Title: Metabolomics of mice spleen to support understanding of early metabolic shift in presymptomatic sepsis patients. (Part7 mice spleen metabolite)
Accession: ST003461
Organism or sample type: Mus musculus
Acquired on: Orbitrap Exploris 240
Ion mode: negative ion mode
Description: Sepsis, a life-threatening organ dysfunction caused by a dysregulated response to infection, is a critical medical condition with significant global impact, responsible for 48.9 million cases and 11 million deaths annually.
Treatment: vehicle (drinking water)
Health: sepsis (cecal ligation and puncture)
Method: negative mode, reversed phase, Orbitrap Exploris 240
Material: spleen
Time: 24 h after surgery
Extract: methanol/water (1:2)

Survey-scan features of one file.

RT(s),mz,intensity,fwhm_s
290,210.885,5.8e4,27
290,199.072,3.9e4,6
290,498.785,3.8e4,27
290,136.863,1.4e5,41
290,886.465,1.3e5,3
290,257.819,7.6e4,15
290,265.890,4.4e4,15
291,197.902,2.5e5,26
291,219.863,1.3e5,15
291,199.899,1.1e5,25
291,163.847,1.1e5,15
291,161.850,1.1e5,15
291,238.875,9.1e4,15
291,223.902,9.1e4,25
291,209.834,9.0e4,15
291,197.808,8.3e4,15
291,293.885,8.3e4,15
291,187.873,8.1e4,15
291,133.907,7.5e4,7
291,195.811,6.6e4,16
291,189.870,4.7e4,21
291,165.844,4.5e4,11
291,283.856,4.2e4,15
291,258.146,4.1e4,6
291,143.884,4.0e4,15
291,230.843,3.5e4,12
291,136.902,3.4e4,26
292,309.109,2.1e5,3
292,393.040,3.6e4,3
293,730.365,1.4e5,3
293,153.913,7.0e4,26
293,148.879,5.7e4,17
293,252.916,5.4e4,15
294,248.904,8.4e4,23
294,91.912,6.2e4,18
294,203.906,4.4e4,27
294,123.902,1.2e5,26
294,601.248,8.3e4,3
294,265.851,6.8e4,16
294,123.878,4.9e4,15
